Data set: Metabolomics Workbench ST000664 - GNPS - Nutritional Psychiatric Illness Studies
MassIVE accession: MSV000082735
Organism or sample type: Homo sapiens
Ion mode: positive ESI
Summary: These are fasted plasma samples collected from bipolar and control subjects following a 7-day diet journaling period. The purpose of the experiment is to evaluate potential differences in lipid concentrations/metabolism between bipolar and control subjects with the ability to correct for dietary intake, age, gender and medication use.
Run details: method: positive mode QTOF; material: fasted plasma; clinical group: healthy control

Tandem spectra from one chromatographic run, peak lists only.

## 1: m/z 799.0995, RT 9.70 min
peak_mz,int
799.1014,17
605.0695,34
587.0609,5
411.0455,100
393.0369,3
217.0176,61

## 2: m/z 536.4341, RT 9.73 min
peak_mz,int
536.4329,100
519.4925,6
503.1149,16
503.0787,6
467.3847,7
451.2247,6
444.3796,14
444.3640,6
415.0375,11
375.3098,7
326.9744,7
281.0538,23
211.1503,6
209.1362,10
195.1203,11
195.0345,7
187.1505,8
175.1473,5
155.0970,6
129.0678,5
121.1141,6
119.0878,8

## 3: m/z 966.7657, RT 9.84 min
peak_mz,int
966.7571,100
949.7012,2
947.7174,1
947.6871,1
848.6769,1
772.6431,27
771.6872,1
771.6370,2
695.4928,3
667.5309,1
645.4769,1
621.4899,16
488.4361,1
447.3672,1
446.3700,3
445.3710,1
431.3831,1
430.3735,15
429.3706,17
311.2469,1
217.0180,2
165.0929,1

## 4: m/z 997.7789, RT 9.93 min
peak_mz,int
915.6883,3
487.4328,3
445.3653,9
429.3721,100
297.1037,2
281.0474,2
222.0850,2
221.0790,3
197.0431,3
196.0403,7
195.0358,32
116.9682,2

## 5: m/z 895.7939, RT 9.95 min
peak_mz,int
892.8813,5
878.7251,92
860.7143,11
650.5137,5
624.5010,6
602.5168,19
601.5143,10
600.5016,94
599.4989,51
598.4862,100
597.4828,54
596.4714,21
595.4660,11
574.4874,8
573.4850,5
548.4702,6
338.2747,5
337.2721,7
263.2354,3
262.2250,3
261.2206,6
243.2088,4

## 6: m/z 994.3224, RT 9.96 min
peak_mz,int
994.3186,100
977.7199,1
977.2921,5
849.6711,2
800.6541,2
799.6721,1
673.5172,2
649.5189,5
647.5062,2
591.1840,1
517.1407,1
443.1329,2
387.2829,1
369.1210,12
355.0717,1
295.1018,11
281.0508,5
239.1006,1
225.0425,1
221.0841,14
207.0308,3
147.0660,1

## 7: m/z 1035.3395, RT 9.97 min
peak_mz,int
1035.3541,100
976.6663,8
976.6324,4
975.7114,20
975.6815,18
950.7338,25
950.6880,15
949.7315,9
949.7114,5
949.5157,5
874.7106,18
873.7111,3
196.0648,1
196.0419,7
195.0360,17
59.0637,11

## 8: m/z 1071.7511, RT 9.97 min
peak_mz,int
1071.7443,86
1011.6560,2
877.6624,2
195.0357,100
116.9677,7

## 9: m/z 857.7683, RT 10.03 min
peak_mz,int
840.7075,56
839.7933,78
602.5179,100
601.5137,48
600.5035,39
599.4997,17
598.4863,18
586.4915,8
584.4744,7
576.5054,7
572.4725,7
564.5029,10
562.4910,30
561.4839,19
560.4733,26
559.4710,15
558.4557,15
557.4543,7
538.4878,7
536.4735,29
535.4730,17
195.0365,16

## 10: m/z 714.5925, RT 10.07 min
peak_mz,int
714.5948,65
679.5364,2
509.4708,2
455.3211,3
385.3416,15
369.3509,100
367.3355,23
287.2779,2
217.1918,2
215.1738,2
203.1789,2
201.1643,3
197.0770,3
161.1294,3
151.1485,2
147.1165,4
135.1148,3

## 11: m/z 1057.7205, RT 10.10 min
peak_mz,int
1057.7125,100
1040.7023,4
975.7652,6
975.7352,7
975.7042,5
949.7663,4
949.7260,5
927.7319,3
901.7382,3
899.7371,5
899.7029,23
876.6809,3
875.7241,8
875.7009,5
875.6709,4
871.7462,6
863.7979,3
863.6989,41
623.4844,3
598.4698,2
195.0365,35
116.9659,2

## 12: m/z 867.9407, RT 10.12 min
peak_mz,int
865.4902,24
850.7181,22
837.6872,26
809.5950,17
612.9000,32
612.8635,27
611.8954,16
611.8720,38
607.5478,20
594.5031,17
580.5254,96
579.5214,94
578.5198,100
577.5044,37
568.5667,18
565.8160,27
565.7975,22
564.7941,82
563.7908,49
551.4864,25
550.4825,18
88.0772,15

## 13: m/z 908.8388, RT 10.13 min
peak_mz,int
905.8350,7
891.7320,82
890.8218,57
826.6939,17
651.5324,7
649.5159,31
635.4954,18
623.4987,31
621.4849,8
613.5130,6
611.4988,75
610.5904,10
609.4862,14
601.5140,16
599.4952,25
597.4830,15
589.5170,30
587.4994,100
575.4994,50
561.4802,42
337.2736,13
313.2594,8

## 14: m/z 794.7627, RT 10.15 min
peak_mz,int
792.1716,3
777.6921,5
605.5502,8
577.5163,75
551.5029,14
549.4857,93
523.4708,48
521.4539,96
495.4381,100
493.4244,11
265.2525,3
239.2369,2
211.2060,2

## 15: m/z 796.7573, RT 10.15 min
peak_mz,int
794.1816,3
779.6956,5
607.5573,7
606.5556,4
579.5228,73
578.5207,46
577.5170,13
553.5099,9
552.5062,6
551.4928,91
550.4887,69
549.4858,24
525.4766,33
524.4731,30
523.4630,100
522.4590,85
521.4535,31
497.4464,82
496.4426,92
495.4389,40
494.4285,7
493.4250,3

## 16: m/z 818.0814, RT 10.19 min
peak_mz,int
800.8427,5
800.7889,65
800.7592,16
782.7117,5
760.5710,4
575.5178,7
573.4933,10
551.4875,6
547.5050,7
547.4720,8
545.4469,7
538.5563,8
521.4511,14
520.5999,4
520.5466,36
520.5166,6
519.4330,8
518.5261,100
254.2839,9
252.2662,10
185.0835,5
184.0741,11

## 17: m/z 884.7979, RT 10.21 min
peak_mz,int
881.9249,3
867.7386,54
866.8249,15
849.7296,7
625.5157,7
613.5174,3
611.5002,3
603.5306,11
601.5131,18
599.4999,63
597.4838,21
589.5161,49
587.5001,100
585.4850,33
580.8265,5
575.5013,4
563.5003,3
561.4849,6
339.2890,3
337.2722,3
263.2361,3
261.2201,4

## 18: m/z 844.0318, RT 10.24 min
peak_mz,int
826.7783,8
786.6194,4
605.5468,3
598.5742,13
578.5248,7
577.5204,13
573.5861,13
573.4695,10
571.4745,13
545.4424,44
544.5461,100
524.4937,6
523.4697,12
522.4546,3
250.2512,2
184.0744,4

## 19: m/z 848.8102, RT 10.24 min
peak_mz,int
846.0367,7
831.7305,38
813.7169,9
605.5371,5
604.5311,4
603.5227,66
602.5203,50
601.5168,13
579.5200,9
578.5192,6
577.5068,77
576.5038,67
575.4926,99
574.4881,75
573.4853,23
553.5079,11
552.5033,10
551.4917,100
550.4882,99
549.4796,86
548.4730,60
547.4702,21

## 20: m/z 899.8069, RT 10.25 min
peak_mz,int
896.9058,3
882.7593,54
864.7501,6
626.5128,2
625.5089,2
604.5376,5
603.5337,2
602.5195,100
601.5170,63
600.5059,70
599.5006,40
579.5242,2
578.5171,6
577.5091,8
576.5040,5
575.4960,3
339.2894,2
337.2736,2
263.2366,4

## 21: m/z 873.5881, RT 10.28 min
peak_mz,int
870.9695,10
856.7385,94
855.7402,7
838.7319,19
604.5346,5
602.5162,52
601.5163,35
600.5007,94
599.4977,80
578.5169,41
577.5146,33
576.5000,100
575.4966,100
574.4865,59
573.4835,48
337.2732,6
314.2767,4
313.2737,7
264.2408,6
263.2374,13
261.2211,8
245.2260,5

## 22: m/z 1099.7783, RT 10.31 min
peak_mz,int
1099.7810,100
905.7437,46
904.7368,9
195.0357,99
116.9692,5

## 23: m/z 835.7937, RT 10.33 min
peak_mz,int
833.0762,5
818.7238,8
604.5331,5
590.5181,19
589.5125,9
578.5180,30
577.5141,14
576.5029,99
575.4998,45
564.5035,38
563.4995,18
562.4883,100
561.4846,49
550.4880,23
549.4839,12
548.4736,11
547.4669,6
538.4874,96
537.4853,56
536.4725,50
535.4688,28
313.2741,3

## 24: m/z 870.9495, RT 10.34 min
peak_mz,int
853.7183,70
835.7037,8
625.5098,5
603.5308,26
601.5347,6
601.5073,7
599.4985,50
597.4835,69
577.5162,11
575.4992,87
573.5760,9
573.4842,100
571.4700,27
551.4987,5
549.4845,26
547.4750,4
523.4706,4
337.2687,6
313.2700,7
261.2220,8
243.2088,4
233.1879,18

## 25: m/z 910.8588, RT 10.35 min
peak_mz,int
893.7496,45
892.8409,58
828.7064,12
651.5308,8
637.5151,12
630.6144,12
625.5112,18
623.4980,28
613.5135,23
612.6034,11
611.4969,28
601.5137,6
591.5287,17
589.5153,100
577.5140,14
563.5003,22
339.2884,6
327.2857,6
287.2362,9
269.2252,6
262.2527,6
203.1792,5

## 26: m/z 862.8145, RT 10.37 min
peak_mz,int
860.0053,6
845.7447,33
605.5383,18
604.5303,14
603.5226,82
602.5187,63
601.5164,19
591.5209,15
590.5178,11
589.5073,49
588.5035,36
587.5014,12
579.5225,5
577.5073,42
576.5038,39
575.4930,23
574.4886,7
565.5085,95
564.5046,89
563.4948,100
562.4889,73
561.4830,29

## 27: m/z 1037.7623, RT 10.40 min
peak_mz,int
1037.7535,100
979.7501,1
955.7892,2
955.7593,6
955.7209,1
930.7551,3
903.7523,1
903.7264,3
879.7293,19
855.7228,1
853.7708,1
853.7307,3
853.6976,2
849.7309,3
843.6877,3
823.7493,2
801.6797,2
577.5198,2
195.0363,63
116.9669,3

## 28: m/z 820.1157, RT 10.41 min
peak_mz,int
802.8136,41
802.7834,15
762.6014,11
577.5214,31
575.5216,31
575.4957,19
575.4737,25
565.5487,3
563.5099,3
549.5015,18
549.4672,3
547.4716,44
523.4798,17
523.4606,11
522.4753,12
521.4504,100
520.5510,19
520.5249,21
195.0417,11
184.0763,3

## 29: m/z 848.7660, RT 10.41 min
peak_mz,int
848.7601,44
846.0471,7
831.7386,19
813.7274,4
603.5281,58
577.5114,62
577.0711,9
576.8676,3
576.5079,4
575.4969,98
573.6628,3
551.4973,68
551.0198,4
549.4818,100
547.7252,2
547.4697,6
339.2889,3
313.2739,7
265.2528,6
263.2376,6
239.2373,6
237.2217,3

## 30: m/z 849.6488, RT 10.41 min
peak_mz,int
847.0482,6
832.7429,15
814.7319,4
604.5352,49
603.5322,27
578.5174,59
577.5150,46
576.5022,100
575.4988,80
574.6619,3
552.5026,62
551.4994,52
550.4871,83
549.4842,72
548.4741,4
547.4689,2
314.2782,2
313.2748,4
265.2535,4
263.2381,4
240.2417,2
239.2381,5

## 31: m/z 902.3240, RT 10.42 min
peak_mz,int
902.3188,31
885.7744,9
884.7678,19
628.5287,14
627.5372,12
626.5194,6
613.8909,10
605.5394,11
604.5314,37
603.5273,50
602.5108,100
601.5135,43
600.4966,5
597.8615,23
589.5311,7
587.4962,6
581.5285,10
580.5242,32
579.5189,37
578.5217,25
577.5042,5
288.2415,5

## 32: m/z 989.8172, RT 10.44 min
peak_mz,int
989.8110,55
931.7870,3
930.7281,3
930.6941,5
929.7095,100
907.7734,2
904.7460,4
613.8884,3
575.5049,5
59.0624,3

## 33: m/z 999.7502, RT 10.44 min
peak_mz,int
996.2160,3
982.7084,18
982.6625,6
981.8954,4
957.7797,2
939.7639,27
939.7095,18
912.8406,3
879.7151,7
854.7203,4
653.5399,3
652.5336,5
651.5352,9
613.8895,9
601.4839,2
577.5394,7
575.5320,3
195.0362,100
143.1181,6
142.1318,5
116.9704,6
100.1139,15

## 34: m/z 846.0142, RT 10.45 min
peak_mz,int
828.8156,39
828.7993,27
787.6151,13
601.5093,40
600.4990,29
599.4938,17
575.4824,17
573.4865,45
573.4645,22
572.5591,22
549.4869,63
548.5714,33
547.4901,16
547.4736,22
546.5906,11
546.5626,100
369.3547,100
252.2703,28
237.2252,14
215.1778,26
184.0724,35
175.1478,12

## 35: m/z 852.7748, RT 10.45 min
peak_mz,int
852.7777,100
835.7736,1
607.5463,1
606.5510,2
606.5273,1
605.5439,2
603.5393,1
581.5270,3
580.5286,5
579.5148,21
578.5102,25
577.5063,16
576.5031,5
555.5184,6
554.5092,9
553.5018,14
552.4966,12
551.4918,8
550.5053,1
550.4800,2
549.4911,1
522.4606,1

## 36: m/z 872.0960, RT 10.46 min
peak_mz,int
855.7654,10
855.7272,19
854.8104,9
854.7189,26
853.7851,6
853.7225,100
853.6777,14
600.5190,25
599.5069,66
598.4943,11
598.4723,5
577.5168,18
576.5136,16
575.5060,95
574.5958,19
574.5758,13
573.5004,28
551.5369,7
551.5099,8
551.4930,46
550.4744,7
313.2687,10

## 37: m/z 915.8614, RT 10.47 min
peak_mz,int
912.8706,4
614.8943,4
613.8897,35
612.8835,87
611.8769,100
610.8702,27
609.8670,2
59.0638,36

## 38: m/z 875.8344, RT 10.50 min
peak_mz,int
872.9792,9
858.7551,52
840.7472,11
604.5311,35
603.5350,17
602.5164,100
601.5129,78
578.5156,90
577.5123,73
576.5007,96
575.4977,77
574.4885,6
573.4822,3
340.2921,4
339.2888,6
314.2779,4
313.2731,7
265.2525,6
264.2405,5
263.2366,11
245.2262,3
239.2372,4

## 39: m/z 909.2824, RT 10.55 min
peak_mz,int
909.2883,100
905.8430,6
905.7518,57
627.5328,5
625.5301,5
624.4890,4
623.4939,4
612.8885,5
611.8804,6
610.8810,5
610.8613,3
609.8795,5
609.8537,4
608.8574,8
607.8497,15
606.8485,19
605.8373,14
604.8354,18
603.5325,4
601.5076,4
577.5344,4
563.5264,5

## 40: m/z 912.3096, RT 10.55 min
peak_mz,int
912.3103,100
895.7651,12
894.8527,18
639.5358,3
627.5312,5
625.5143,14
614.6232,4
613.5182,15
612.8820,7
611.8773,10
611.5005,4
610.8705,17
609.8626,22
608.8600,21
607.8519,21
599.5043,4
591.5316,62
339.2921,3
327.2842,3
287.2378,7
269.2263,4
264.2704,3

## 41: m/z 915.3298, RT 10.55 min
peak_mz,int
915.3312,100
896.8719,2
627.5278,1
618.5491,1
617.5519,3
616.5342,2
615.5333,3
614.8865,1
613.8864,10
612.8833,28
611.8781,42
610.8704,41
609.8641,4
602.5244,1
601.5223,2
593.5363,1
592.5397,1
59.0627,2

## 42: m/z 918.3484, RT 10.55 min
peak_mz,int
918.3467,97
614.8947,13
613.8892,100
612.8834,13

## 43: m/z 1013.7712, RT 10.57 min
peak_mz,int
1013.7567,100
996.7133,2
955.7943,3
955.7556,4
931.7741,81
914.8846,9
906.7593,7
896.8726,4
879.7463,2
855.7722,3
855.7411,17
851.7728,3
846.5418,3
634.6357,2
195.0364,33

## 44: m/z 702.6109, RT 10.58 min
peak_mz,int
702.6072,82
685.4603,8
442.8576,3
383.3658,43
381.3528,100
369.3494,77
311.2675,5
297.2576,3
285.2547,5
271.2395,5
257.2313,8
255.2149,4
247.2436,3
243.2074,6
229.1995,3
203.1817,5
175.1521,3
163.1506,4
161.1345,6
159.1165,5
147.1154,3
135.1186,5

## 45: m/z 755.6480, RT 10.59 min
peak_mz,int
755.6458,100
738.6246,3
737.5587,3
538.4824,3
369.3694,17
369.3347,5
184.0751,5
59.0629,48

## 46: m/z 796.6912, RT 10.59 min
peak_mz,int
796.6838,20
794.1680,5
761.7326,4
551.5234,8
551.4977,36
537.5044,2
537.4862,17
523.4692,100
521.4533,3
509.4703,10
495.4496,5
495.4210,4
370.3539,5
368.2042,11
367.1865,11
184.0733,11
100.1134,10

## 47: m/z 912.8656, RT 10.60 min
peak_mz,int
895.7615,23
894.8699,22
830.7310,7
639.5395,14
632.6284,77
630.6210,27
627.5330,11
625.5121,23
615.5535,5
615.5292,11
614.6371,10
614.6157,9
613.5157,23
611.5058,7
599.4920,11
591.5324,100
565.5170,25
544.5015,6
287.2353,10
269.2251,6
264.2673,16
203.1787,6

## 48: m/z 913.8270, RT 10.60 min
peak_mz,int
896.7770,56
895.8904,24
895.8527,26
855.7483,53
640.5288,18
633.6331,100
632.6304,55
631.6166,32
626.5186,30
616.5404,24
614.5224,39
613.5162,17
602.5156,17
599.5080,16
592.5375,90
591.5438,49
591.5161,24
566.5380,14
566.5155,19
565.5198,21
265.2731,17
264.2706,29

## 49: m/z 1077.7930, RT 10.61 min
peak_mz,int
1077.7980,100
1030.8062,2
883.8173,6
883.7524,79
882.8011,2
882.7548,19
882.7242,8
880.8928,2
855.7145,2
601.5161,2
578.5247,2
218.0271,3
217.0140,3
195.0348,60
116.9696,3

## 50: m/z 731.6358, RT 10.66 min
peak_mz,int
731.6431,100
409.3869,1
409.3669,1
195.0320,2
184.0725,9
133.0882,1
125.0030,1
89.0591,1
59.0631,31

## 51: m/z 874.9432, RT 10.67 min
peak_mz,int
857.7513,14
603.5363,10
601.5172,100
577.5164,88
575.5015,96
263.2364,3

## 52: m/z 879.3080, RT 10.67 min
peak_mz,int
861.7776,4
606.5434,13
605.5389,66
604.5356,48
603.5333,13
581.5359,4
580.5283,21
579.5229,100
578.5196,81
577.5152,29
576.5036,4
265.2527,2

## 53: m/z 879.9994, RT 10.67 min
peak_mz,int
876.9807,4
862.7776,8
606.5423,61
605.5390,68
604.5361,36
603.5321,8
582.5393,5
581.5374,6
580.5257,81
579.5226,100
578.5193,65
577.5137,20
576.5055,4
266.2563,2
265.2523,2

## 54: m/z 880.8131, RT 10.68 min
peak_mz,int
880.8079,100
863.7829,3
607.5444,17
606.5414,24
605.5389,18
604.5339,6
603.5325,1
583.5451,1
582.5427,2
581.5297,24
580.5270,38
579.5232,30
578.5171,15
577.5117,4

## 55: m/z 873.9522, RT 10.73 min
peak_mz,int
856.8556,3
856.7466,46
838.7480,6
838.7219,5
829.5910,5
617.5546,5
603.5349,6
602.5209,24
601.5131,15
600.5067,79
599.4970,27
591.5352,17
578.5197,22
577.5167,18
576.5050,100
575.5007,64
574.5890,27
574.4895,28
573.4880,17
552.4991,7
369.3481,20
313.2717,4

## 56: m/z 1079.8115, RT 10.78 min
peak_mz,int
1079.8080,100
1019.9208,3
371.3517,2
370.3575,2
369.3458,4
195.0352,93
116.9672,4

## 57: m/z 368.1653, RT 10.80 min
peak_mz,int
351.3225,16
351.3052,17
351.2835,13
351.2253,20
351.2178,10
333.2741,58
333.2278,17
333.1721,17
307.9776,100
279.9484,14
247.9455,19
247.9189,26
243.2070,13
229.9116,22
203.9012,10
196.0377,16
195.0307,45
161.8474,13
160.1272,14
149.0240,12
119.0841,12
102.0932,20

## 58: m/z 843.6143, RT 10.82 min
peak_mz,int
843.6157,24
785.5753,3
587.5330,5
563.5355,3
195.0354,100
116.9674,4

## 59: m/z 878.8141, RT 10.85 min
peak_mz,int
878.8063,54
875.9958,7
861.7849,10
607.5491,5
607.1597,7
605.5441,95
603.6113,3
581.1118,5
580.5483,3
579.5278,89
579.0905,6
578.5266,5
577.5133,100
575.6704,3
551.5008,13
341.3044,3
313.2740,3
267.2679,4
265.2523,6
239.2369,4

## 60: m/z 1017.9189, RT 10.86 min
peak_mz,int
1017.9211,100
1000.8340,2
973.7653,4
959.7750,6
957.7666,8
957.7405,6
957.7142,4
935.7933,59
911.7927,5
911.7620,3
910.8055,11
910.7687,14
909.7816,4
883.7844,4
883.7601,12
859.7455,3
857.7491,6
729.6391,3
579.5182,3
369.3478,34
342.0963,3
131.0843,3

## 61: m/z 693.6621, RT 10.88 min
peak_mz,int
370.3556,100
369.3518,79
161.1329,3
147.1173,3

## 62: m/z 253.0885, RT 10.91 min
peak_mz,int
253.0899,10
195.0367,100
152.9895,3
134.9787,7
116.9688,81
114.9524,3
88.9375,3
59.0635,42

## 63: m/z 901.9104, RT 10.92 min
peak_mz,int
898.8868,3
884.8796,9
884.7727,25
866.7631,3
628.5269,8
604.5314,57
603.5311,30
602.6181,35
602.5192,100
601.5123,48
600.6052,3
600.5035,7
599.4982,5
580.5289,2
578.5377,2
578.5174,4
577.5117,3
576.5022,2
252.2691,4
